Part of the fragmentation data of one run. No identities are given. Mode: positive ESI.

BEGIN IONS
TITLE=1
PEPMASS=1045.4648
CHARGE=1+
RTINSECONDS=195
550.2413 100
474.2252 68
430.1990 44
412.1894 4
END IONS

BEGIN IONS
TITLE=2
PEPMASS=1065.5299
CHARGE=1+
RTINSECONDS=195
550.2405 100
538.2773 87
474.2244 72
430.1980 48
448.2095 22
412.1887 10
238.0832 7
END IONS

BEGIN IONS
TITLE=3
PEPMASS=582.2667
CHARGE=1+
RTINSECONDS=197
582.2652 100
474.2242 85
430.1990 79
506.2513 59
412.1864 13
550.2389 7
148.8721 5
215.8642 5
97.8934 5
267.9933 5
134.9412 4
END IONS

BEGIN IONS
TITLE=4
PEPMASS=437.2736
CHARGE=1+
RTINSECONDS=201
210.1203 100
209.1171 94
135.0804 91
136.0837 57
91.9696 10
419.2389 6
107.0493 6
209.1372 5
378.1981 5
210.1002 5
420.2474 5
75.0448 4
END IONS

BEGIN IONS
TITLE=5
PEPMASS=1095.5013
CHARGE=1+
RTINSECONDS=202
474.2249 100
568.2511 76
430.1988 74
492.2351 51
550.2408 47
412.1872 9
321.1327 6
339.1449 6
383.1707 5
END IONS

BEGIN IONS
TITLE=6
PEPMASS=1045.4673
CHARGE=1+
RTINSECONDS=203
550.2407 100
474.2248 99
430.1988 66
412.1876 10
339.1433 6
END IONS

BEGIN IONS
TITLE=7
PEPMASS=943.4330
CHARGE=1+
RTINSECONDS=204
518.2144 100
448.2068 48
474.2241 37
456.2139 14
740.0207 7
709.4781 7
158.1723 6
174.1448 6
414.1027 6
277.7840 6
END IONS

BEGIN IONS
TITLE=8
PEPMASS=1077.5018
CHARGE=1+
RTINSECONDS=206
550.2405 100
474.2249 33
430.1984 23
238.0842 4
END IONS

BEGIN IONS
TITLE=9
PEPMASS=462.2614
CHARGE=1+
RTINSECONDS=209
462.2616 100
212.0680 21
273.1826 18
146.0958 2
264.1378 2
434.2507 1
120.0809 1
91.0551 1
91.9628 1
81.0708 1
END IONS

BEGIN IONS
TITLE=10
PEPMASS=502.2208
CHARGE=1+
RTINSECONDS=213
458.2290 100
502.2176 90
367.1754 22
240.0993 17
440.2148 10
385.4155 7
349.1673 6
196.0598 5
97.1213 5
327.9621 5
59.9245 4
END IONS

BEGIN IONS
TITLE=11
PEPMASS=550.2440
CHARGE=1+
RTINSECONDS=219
550.2410 100
474.2274 62
430.1986 52
504.2043 18
392.1533 11
522.2166 10
412.1894 10
492.2061 7
460.2148 7
374.1432 5
148.0796 5
314.3889 5
252.2000 5
264.0563 5
65.0286 4
197.0809 4
END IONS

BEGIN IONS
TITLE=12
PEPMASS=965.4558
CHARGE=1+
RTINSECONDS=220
500.2037 100
502.2151 14
458.2307 10
501.2061 8
486.2264 8
456.2090 5
END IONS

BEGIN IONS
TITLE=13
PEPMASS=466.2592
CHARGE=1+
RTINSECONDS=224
448.2479 100
120.0809 67
91.0547 59
466.2524 54
145.1010 41
119.0857 37
292.1696 31
366.2050 31
430.2393 28
350.2105 28
105.0705 24
348.1948 23
93.0704 23
266.1530 21
174.0909 18
173.0957 18
258.1488 15
121.0648 13
END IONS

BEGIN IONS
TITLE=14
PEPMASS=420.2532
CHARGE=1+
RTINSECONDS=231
420.2518 100
91.0548 54
120.0810 46
402.2430 44
145.1013 36
119.0856 36
105.0704 25
109.0651 24
133.1010 22
384.2317 22
107.0858 22
93.0704 21
264.1378 20
200.1063 20
95.0858 13
81.0703 12
226.1225 11
117.0703 11
END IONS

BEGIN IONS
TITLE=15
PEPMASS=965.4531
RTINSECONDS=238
486.2248 100
502.2195 74
458.2296 63
442.2340 24
367.1747 11
349.1653 5
428.2181 5
END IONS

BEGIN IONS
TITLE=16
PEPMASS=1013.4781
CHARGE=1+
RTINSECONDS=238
534.2460 100
458.2297 21
414.2031 12
345.1668 10
212.0677 6
END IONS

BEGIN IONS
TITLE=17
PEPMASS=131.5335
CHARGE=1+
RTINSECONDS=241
97.0100 100
88.0048 73
115.9643 23
106.0151 11
86.0970 10
88.0236 10
116.9722 10
122.0198 4
END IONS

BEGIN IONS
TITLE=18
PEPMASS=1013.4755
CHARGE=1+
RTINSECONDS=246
458.2294 100
534.2457 95
414.2035 56
316.1671 5
323.1481 5
372.1929 5
END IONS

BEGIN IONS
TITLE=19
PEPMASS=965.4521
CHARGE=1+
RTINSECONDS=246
486.2244 100
502.2202 73
458.2294 72
442.2375 16
367.1744 7
316.1675 6
424.2260 4
349.1642 4
END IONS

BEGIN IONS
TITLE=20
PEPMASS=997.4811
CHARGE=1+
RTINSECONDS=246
534.2458 100
458.2298 93
414.2033 53
486.2249 10
316.1671 6
323.1491 5
END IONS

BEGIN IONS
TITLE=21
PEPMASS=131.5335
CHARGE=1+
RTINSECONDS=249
97.0100 100
88.0048 67
115.9643 23
106.0151 10
86.0970 10
116.9723 9
END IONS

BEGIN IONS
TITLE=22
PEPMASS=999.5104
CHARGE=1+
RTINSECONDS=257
999.5106 100
923.4875 25
238.1464 12
253.1694 11
91.0549 11
239.1543 10
389.2214 10
407.2321 10
413.2227 9
906.4713 8
868.2137 7
108.0817 7
238.1241 7
354.6580 6
266.1507 6
128.1599 6
162.1700 6
395.2091 5
END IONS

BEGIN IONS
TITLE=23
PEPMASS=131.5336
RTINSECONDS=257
97.0100 100
88.0048 74
115.9643 24
106.0152 12
86.0970 10
116.9722 8
122.0193 4
END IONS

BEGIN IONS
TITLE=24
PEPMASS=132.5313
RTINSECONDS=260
98.0077 100
89.0025 73
117.9597 22
86.0971 14
107.0126 13
97.0101 12
118.9675 10
88.0222 5
88.0047 5
END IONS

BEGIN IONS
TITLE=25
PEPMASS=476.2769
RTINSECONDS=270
476.2774 100
212.0677 20
287.1974 13
155.9941 2
243.8382 2
103.1158 2
221.8144 2
END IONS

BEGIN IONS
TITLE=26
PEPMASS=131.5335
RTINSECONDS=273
97.0100 100
88.0048 77
115.9642 21
106.0151 11
116.9722 10
86.0970 7
END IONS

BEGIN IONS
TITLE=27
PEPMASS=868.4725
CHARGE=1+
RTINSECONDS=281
470.2294 100
421.2318 93
426.2392 22
146.9816 15
321.1434 12
221.0546 4
END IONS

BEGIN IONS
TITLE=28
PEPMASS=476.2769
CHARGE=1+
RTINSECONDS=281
476.2766 100
212.0674 20
287.1972 12
433.2344 3
168.0325 2
83.9550 2
68.9338 2
105.1366 1
END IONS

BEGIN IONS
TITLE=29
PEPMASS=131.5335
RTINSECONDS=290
97.0099 100
88.0048 75
115.9642 22
106.0151 11
116.9721 9
86.0970 5
END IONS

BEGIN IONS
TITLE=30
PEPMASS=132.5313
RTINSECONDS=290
98.0077 100
89.0025 85
117.9597 27
107.0129 16
97.0100 13
86.0971 12
118.9677 8
88.0048 8
88.0222 5
END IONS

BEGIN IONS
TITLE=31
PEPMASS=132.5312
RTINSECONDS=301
98.0077 100
89.0025 77
117.9597 23
107.0129 12
97.0100 10
118.9678 7
88.0048 7
86.0968 6
END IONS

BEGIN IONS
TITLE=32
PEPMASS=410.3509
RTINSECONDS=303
89.0611 100
393.3243 73
133.0870 38
57.0713 33
85.1026 30
71.0869 22
239.1502 21
177.1134 10
69.0713 6
195.1241 6
91.9702 5
107.0714 5
END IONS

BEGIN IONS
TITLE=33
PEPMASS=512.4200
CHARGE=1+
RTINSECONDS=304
89.0611 100
133.0870 48
495.3929 43
327.2030 24
71.0869 23
57.0713 22
512.4197 19
85.1024 13
177.1132 12
87.0452 5
73.0661 5
257.2498 5
END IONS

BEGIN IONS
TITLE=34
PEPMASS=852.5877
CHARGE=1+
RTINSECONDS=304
100.1134 100
128.1082 29
852.5876 18
382.2352 13
156.1032 13
640.4336 8
86.0978 7
467.3629 6
241.1929 5
227.1774 5
END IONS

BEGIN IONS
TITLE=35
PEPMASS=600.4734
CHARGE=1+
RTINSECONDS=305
89.0611 100
133.0873 45
600.4726 30
71.0869 27
57.0712 22
85.1025 20
583.4462 16
177.1137 14
73.0663 8
415.2565 7
87.0454 6
117.0921 5
END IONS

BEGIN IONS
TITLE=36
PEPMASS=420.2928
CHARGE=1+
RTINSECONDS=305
227.1814 100
157.1026 56
420.2929 33
117.0711 22
173.1344 21
152.1082 19
171.1185 17
91.0554 13
241.1981 11
185.1342 9
134.0972 8
161.1339 8
119.0868 8
159.1182 8
145.1025 7
337.7066 6
83.9229 6
184.1556 5
END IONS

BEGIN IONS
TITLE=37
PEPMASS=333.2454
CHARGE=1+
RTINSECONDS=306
69.0713 100
315.2344 37
83.0870 23
125.1337 15
57.0713 15
333.2468 7
191.1084 6
245.1559 5
END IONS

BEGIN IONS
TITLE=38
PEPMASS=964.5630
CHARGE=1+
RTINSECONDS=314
874.5328 100
790.4752 32
622.3882 25
679.4055 17
579.3530 10
328.1546 7
427.2597 5
414.2267 5
368.2203 5
761.4501 5
750.2410 5
495.2830 5
396.2172 4
219.1014 4
258.1141 4
340.2168 4
END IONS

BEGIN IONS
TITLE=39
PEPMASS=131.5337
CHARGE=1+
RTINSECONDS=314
97.0102 100
88.0050 67
115.9645 21
106.0154 13
116.9725 8
END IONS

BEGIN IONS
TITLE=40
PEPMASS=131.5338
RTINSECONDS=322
97.0102 100
88.0049 63
115.9645 22
106.0153 13
116.9724 8
END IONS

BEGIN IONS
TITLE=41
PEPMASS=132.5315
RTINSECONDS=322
98.0079 100
89.0027 77
117.9600 24
107.0131 13
97.0101 11
118.9679 10
88.0051 7
86.0971 5
115.9645 4
END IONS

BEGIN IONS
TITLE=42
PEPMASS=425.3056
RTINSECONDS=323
89.0609 100
408.3427 48
69.0712 46
425.3077 40
133.0870 35
239.1503 33
90.0643 24
57.0712 23
240.1535 22
71.0867 21
83.0868 17
134.0903 13
407.2944 13
85.1024 10
107.0712 8
389.2855 8
199.1124 7
67.0553 7
END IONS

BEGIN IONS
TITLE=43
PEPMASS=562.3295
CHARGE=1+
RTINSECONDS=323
95.0171 100
147.0481 95
365.2017 50
145.0692 45
77.0066 18
189.0952 16
89.0609 14
239.0963 14
91.0585 13
121.0325 11
117.0741 10
191.0751 10
235.1003 8
165.0588 7
73.0477 5
161.1008 4
END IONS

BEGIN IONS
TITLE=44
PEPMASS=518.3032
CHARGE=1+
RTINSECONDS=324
95.0171 100
145.0690 63
321.1751 46
147.0482 32
189.0953 19
77.0066 12
233.1216 10
91.0586 10
117.0741 10
239.0959 10
89.0609 9
191.0754 9
113.0273 9
165.0594 8
121.0329 7
161.1004 4
END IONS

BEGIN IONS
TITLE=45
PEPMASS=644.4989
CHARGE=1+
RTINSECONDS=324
89.0609 100
133.0868 53
459.2825 34
644.4998 31
87.0452 9
177.1131 8
91.9642 7
END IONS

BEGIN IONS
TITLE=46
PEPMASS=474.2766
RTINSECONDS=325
95.0171 100
277.1483 78
189.0956 78
147.0481 43
145.0691 33
77.0066 20
89.0609 18
121.0328 8
239.0970 6
91.0585 4
421.1991 4
END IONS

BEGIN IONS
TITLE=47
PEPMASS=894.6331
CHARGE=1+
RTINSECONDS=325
100.1132 100
128.1080 30
894.6321 23
156.1031 17
424.2830 14
467.3625 7
227.1768 6
199.1819 6
682.4787 6
86.0976 6
72.0821 5
241.1927 5
72.0457 5
340.2619 4
442.2927 4
END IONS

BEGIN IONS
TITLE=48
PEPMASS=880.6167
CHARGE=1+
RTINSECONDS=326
100.1133 100
128.1081 37
880.6182 26
156.1029 17
410.2680 14
241.1930 7
467.3619 7
668.4559 7
199.1823 6
227.1770 6
86.0977 5
541.3578 5
72.0821 5
END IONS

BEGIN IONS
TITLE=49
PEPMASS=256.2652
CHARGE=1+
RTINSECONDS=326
60.0457 100
239.1507 18
89.0609 15
179.1739 8
71.0870 7
88.0535 6
56.9083 6
END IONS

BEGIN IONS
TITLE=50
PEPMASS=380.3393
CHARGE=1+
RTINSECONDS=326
89.0609 100
195.1241 64
133.0871 29
363.3129 23
57.0711 14
71.0867 10
107.0713 8
151.0977 6
85.1024 5
END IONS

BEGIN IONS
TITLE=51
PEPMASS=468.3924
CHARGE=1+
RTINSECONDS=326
89.0609 100
283.1771 67
133.0870 47
451.3635 12
468.3936 9
177.1133 9
71.0867 8
57.0711 7
END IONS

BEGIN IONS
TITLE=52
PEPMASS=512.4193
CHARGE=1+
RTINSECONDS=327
89.0609 100
327.2033 46
133.0869 46
512.4201 12
177.1131 10
495.3961 6
107.0715 6
END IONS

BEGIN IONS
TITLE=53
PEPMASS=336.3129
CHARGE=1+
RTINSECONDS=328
89.0609 100
151.0973 88
319.2865 11
71.0868 11
57.0712 10
133.0869 9
85.1023 9
107.0715 9
END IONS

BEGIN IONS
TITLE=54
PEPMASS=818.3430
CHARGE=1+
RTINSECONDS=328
131.0349 100
265.1081 37
57.0347 29
173.0970 20
818.3373 12
135.0816 11
577.2469 11
219.1037 7
303.1411 5
358.2677 5
179.0015 5
74.0196 4
END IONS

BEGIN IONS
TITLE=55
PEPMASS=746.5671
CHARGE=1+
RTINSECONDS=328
89.0609 100
133.0868 38
547.3367 27
746.5605 27
177.1130 14
87.0451 12
115.1046 6
191.0757 5
246.1120 5
139.9573 4
END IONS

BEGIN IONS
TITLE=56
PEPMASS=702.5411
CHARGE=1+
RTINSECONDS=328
89.0609 100
133.0867 42
702.5427 28
503.3086 27
177.1133 11
87.0453 8
END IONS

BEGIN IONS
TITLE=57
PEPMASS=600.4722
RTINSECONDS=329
89.0609 100
105.0710 69
133.0869 42
415.2565 31
600.4711 13
271.1570 12
177.1133 11
375.2169 11
479.2820 8
121.0659 7
87.0453 7
107.0712 6
91.9707 5
165.0925 4
END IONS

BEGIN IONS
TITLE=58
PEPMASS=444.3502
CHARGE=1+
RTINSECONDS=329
69.0712 100
409.3123 89
427.3227 41
285.1865 41
83.0868 27
133.1023 27
444.3468 23
57.0711 18
125.1336 13
267.1776 11
95.0866 11
81.0710 10
107.0865 10
391.3001 10
191.1082 9
145.1019 7
153.0928 7
321.2246 7
END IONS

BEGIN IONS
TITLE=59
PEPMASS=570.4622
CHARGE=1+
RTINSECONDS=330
89.0609 100
133.0869 47
371.2298 39
570.4616 17
177.1132 13
553.4363 7
57.0712 6
87.0452 5
71.0867 4
END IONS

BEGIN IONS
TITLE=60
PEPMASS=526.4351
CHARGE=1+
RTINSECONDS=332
89.0609 100
327.2034 55
133.0869 47
526.4350 11
177.1134 10
END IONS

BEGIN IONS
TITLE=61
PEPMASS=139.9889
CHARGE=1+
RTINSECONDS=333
116.9730 100
57.9361 19
74.0977 15
END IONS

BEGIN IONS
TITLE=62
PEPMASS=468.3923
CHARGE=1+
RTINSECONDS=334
89.0609 100
283.1767 67
133.0869 44
177.1135 13
105.0710 11
451.3640 7
87.0451 5
71.0869 5
END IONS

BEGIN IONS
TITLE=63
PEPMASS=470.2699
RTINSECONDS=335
470.2705 100
379.2141 22
364.1909 21
148.0016 10
378.2715 8
91.9696 7
200.1235 7
89.0611 7
133.0869 7
287.2961 6
154.9635 6
151.0481 6
END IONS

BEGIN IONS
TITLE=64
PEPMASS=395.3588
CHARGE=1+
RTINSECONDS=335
89.0609 100
195.1240 70
196.1273 43
133.0870 37
90.0642 23
134.0903 10
378.3315 7
107.0717 5
57.0712 5
151.0976 5
177.1133 4
END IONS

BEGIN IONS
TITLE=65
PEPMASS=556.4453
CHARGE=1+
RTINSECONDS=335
89.0609 100
133.0869 40
371.2298 39
556.4460 16
177.1134 13
105.0710 11
87.0455 4
END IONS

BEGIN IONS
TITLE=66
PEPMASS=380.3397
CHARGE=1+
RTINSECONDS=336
89.0610 100
195.1238 76
133.0870 31
107.0711 11
363.3114 9
102.9341 8
162.0103 7
290.7116 7
151.0965 7
232.7671 7
272.0699 7
66.8947 7
101.1207 6
END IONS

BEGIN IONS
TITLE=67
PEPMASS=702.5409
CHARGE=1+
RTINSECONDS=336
89.0609 100
133.0869 46
702.5394 30
503.3096 27
177.1133 13
87.0452 11
107.0715 4
END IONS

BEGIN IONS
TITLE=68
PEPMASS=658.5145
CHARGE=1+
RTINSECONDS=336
89.0609 100
133.0869 45
459.2826 33
658.5141 33
177.1136 11
87.0453 8
END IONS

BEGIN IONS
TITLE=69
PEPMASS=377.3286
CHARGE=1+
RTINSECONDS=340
89.0609 100
195.1240 62
133.0868 33
57.0712 12
107.0714 11
71.0867 10
85.1024 7
177.1131 6
377.3272 4
151.0975 4
END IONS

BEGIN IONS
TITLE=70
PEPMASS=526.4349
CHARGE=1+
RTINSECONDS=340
89.0609 100
133.0869 49
327.2032 40
509.4077 16
526.4334 14
177.1132 11
71.0868 9
57.0711 7
85.1022 5
END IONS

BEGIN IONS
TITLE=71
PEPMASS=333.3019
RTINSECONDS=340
89.0609 100
151.0975 66
57.0711 32
71.0868 23
228.8796 12
85.1023 11
286.8851 11
133.0872 10
107.0716 7
298.8522 4
END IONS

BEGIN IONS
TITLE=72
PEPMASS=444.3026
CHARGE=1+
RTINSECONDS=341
347.3180 100
89.0609 93
151.0973 62
71.0868 25
133.0871 21
57.0712 20
85.1024 16
69.0711 5
107.0717 5
83.0870 4
274.9541 4
END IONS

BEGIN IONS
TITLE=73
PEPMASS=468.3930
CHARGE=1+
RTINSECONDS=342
89.0609 100
283.1771 61
133.0869 44
177.1137 14
239.1507 7
451.3658 6
468.3904 6
107.0712 5
57.0712 4
END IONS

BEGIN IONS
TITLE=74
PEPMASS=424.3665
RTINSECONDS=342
89.0610 100
239.1503 83
133.0869 49
195.1236 11
407.3419 9
120.0818 8
71.0866 6
87.0795 6
149.1703 6
69.0711 5
71.0959 5
58.9223 5
END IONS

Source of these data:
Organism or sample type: Solanum tuberosum
MS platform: Orbitrap
This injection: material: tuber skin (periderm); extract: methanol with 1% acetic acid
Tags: Solanum tuberosum, Colletotrichum coccodes, plant-pathogen interaction
